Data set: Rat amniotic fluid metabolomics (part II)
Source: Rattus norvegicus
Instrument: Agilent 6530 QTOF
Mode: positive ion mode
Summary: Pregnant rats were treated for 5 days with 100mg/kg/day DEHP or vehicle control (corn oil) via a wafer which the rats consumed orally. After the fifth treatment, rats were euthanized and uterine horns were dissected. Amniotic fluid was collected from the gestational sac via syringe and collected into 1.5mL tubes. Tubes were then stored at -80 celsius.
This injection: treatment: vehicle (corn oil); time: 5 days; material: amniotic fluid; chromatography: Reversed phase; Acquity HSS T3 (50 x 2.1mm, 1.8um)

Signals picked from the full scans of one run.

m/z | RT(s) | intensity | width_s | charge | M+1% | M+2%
274.083 | 317 | 2.8e3 | 7 | - | - | -
122.153 | 317 | 2.4e3 | 9 | - | - | -
273.077 | 318 | 4.3e3 | 7 | - | - | -
183.000 | 318 | 3.2e3 | 3 | - | - | -
295.159 | 320 | 2.2e3 | 5 | - | - | -
128.993 | 321 | 1.9e3 | 22 | - | - | -
116.077 | 322 | 1.8e3 | 22 | - | - | -
185.005 | 323 | 1.9e3 | 12 | - | - | -
158.013 | 323 | 4.2e3 | 17 | - | - | -
144.006 | 324 | 2.8e3 | 6 | - | - | -
144.994 | 324 | 1.9e3 | 16 | - | - | -
181.091 | 325 | 5.9e3 | 5 | - | - | -
129.993 | 325 | 3.1e3 | 16 | - | - | -
251.057 | 325 | 3.8e3 | 4 | - | - | -
159.007 | 325 | 2.4e3 | 17 | - | - | -
435.212 | 325 | 2.1e3 | 5 | 1 | 29 | -
127.994 | 326 | 2.0e3 | 17 | - | - | -
142.974 | 327 | 3.6e3 | 18 | - | - | -
159.002 | 327 | 2.4e3 | 7 | - | - | -
151.045 | 327 | 2.1e3 | 21 | - | - | -
127.990 | 327 | 1.9e3 | 8 | - | - | -
295.156 | 328 | 4.0e3 | 6 | 1 | 21 | -
61.012 | 329 | 1.8e3 | 8 | - | - | -
185.003 | 329 | 2.2e3 | 6 | - | - | -
97.972 | 332 | 2.8e3 | 68 | - | - | -
143.962 | 332 | 2.2e3 | 15 | - | - | -
143.036 | 333 | 1.9e3 | 7 | - | - | -
197.131 | 335 | 1.0e4 | 5 | - | - | -
129.984 | 335 | 3.5e3 | 13 | - | - | -
144.000 | 335 | 3.4e3 | 22 | - | - | -
128.987 | 335 | 1.9e3 | 25 | - | - | -
118.087 | 335 | 3.1e3 | 245 | - | - | -
151.039 | 335 | 1.9e3 | 15 | - | - | -
194.116 | 336 | 4.0e3 | 9 | - | - | -
85.045 | 336 | 2.0e3 | 23 | - | - | -
136.041 | 338 | 2.0e3 | 9 | - | - | -
281.100 | 339 | 2.8e3 | 6 | - | - | -
178.123 | 339 | 1.8e3 | 45 | - | - | -
537.254 | 339 | 2.1e3 | 11 | 2 | 78 | -
116.033 | 340 | 2.1e3 | 33 | - | - | -
143.037 | 341 | 1.9e3 | 11 | - | - | -
132.103 | 341 | 5.6e3 | 251 | - | - | -
184.999 | 341 | 2.0e3 | 5 | - | - | -
134.041 | 341 | 1.8e3 | 31 | - | - | -
129.981 | 342 | 3.7e3 | 7 | - | - | -
537.503 | 342 | 2.6e3 | 13 | - | - | -
197.077 | 342 | 2.1e3 | 3 | - | - | -
212.086 | 343 | 2.1e3 | 3 | - | - | -
170.991 | 343 | 1.8e3 | 41 | - | - | -
229.061 | 345 | 6.4e3 | 5 | - | - | -
334.142 | 346 | 4.8e3 | 11 | - | - | -
127.986 | 347 | 2.2e3 | 21 | - | - | -
213.075 | 349 | 2.5e3 | 7 | - | - | -
127.987 | 353 | 2.3e3 | 19 | - | - | -
123.005 | 356 | 1.8e3 | 45 | - | - | -
143.999 | 359 | 3.3e3 | 28 | - | - | -
305.158 | 360 | 4.5e3 | 7 | 1 | 16 | -
144.987 | 361 | 1.9e3 | 82 | - | - | -
149.004 | 363 | 1.9e3 | 44 | - | - | -
136.042 | 365 | 1.9e3 | 22 | - | - | -
217.040 | 367 | 2.1e3 | 5 | - | - | -
61.009 | 368 | 2.3e3 | 9 | - | - | -
86.099 | 372 | 2.8e3 | 138 | - | - | -
142.022 | 375 | 2.6e3 | 8 | - | - | -
129.985 | 375 | 3.5e3 | 6 | - | - | -
162.539 | 376 | 5.6e3 | 7 | 2 | 21 | -
267.079 | 376 | 7.4e3 | 7 | 1 | 16 | -
203.139 | 378 | 2.9e3 | 6 | - | - | -
178.123 | 378 | 1.8e3 | 79 | - | - | -
116.070 | 378 | 2.0e3 | 105 | - | - | -
295.151 | 379 | 2.5e3 | 5 | - | - | -
160.134 | 379 | 5.1e3 | 5 | - | - | -
61.009 | 380 | 2.3e3 | 10 | - | - | -
385.127 | 381 | 3.4e3 | 6 | 1 | 32 | -
217.040 | 381 | 3.0e3 | 7 | - | - | -
184.996 | 381 | 2.3e3 | 12 | - | - | -
186.055 | 382 | 2.3e3 | 4 | - | - | -
171.099 | 383 | 2.7e3 | 7 | - | - | -
233.092 | 388 | 2.5e3 | 7 | 1 | 22 | -
151.039 | 391 | 1.9e3 | 3 | - | - | -
151.037 | 392 | 2.4e3 | 64 | - | - | -
136.043 | 394 | 2.1e3 | 15 | - | - | -
234.079 | 395 | 2.2e3 | 8 | - | - | -
184.996 | 395 | 2.4e3 | 9 | - | - | -
329.140 | 396 | 3.9e3 | 8 | 1 | 24 | -
182.565 | 396 | 3.6e3 | 8 | - | - | -
369.132 | 396 | 5.1e3 | 8 | 1 | 26 | -
311.129 | 396 | 1.9e3 | 8 | 1 | 29 | -
118.552 | 397 | 2.8e3 | 5 | - | - | -
155.038 | 397 | 2.7e3 | 5 | - | - | -
139.112 | 397 | 8.0e3 | 5 | 1 | 13 | -
59.051 | 397 | 2.7e3 | 4 | - | - | -
371.240 | 397 | 2.3e3 | 4 | - | - | -
259.086 | 398 | 4.9e3 | 4 | - | - | -
127.558 | 398 | 4.5e3 | 4 | - | - | -
143.998 | 402 | 3.7e3 | 46 | - | - | -
183.063 | 403 | 3.8e3 | 8 | - | - | -
184.999 | 404 | 2.3e3 | 11 | - | - | -
142.967 | 410 | 3.8e3 | 87 | - | - | -
923.012 | 411 | 2.9e3 | 251 | - | - | -
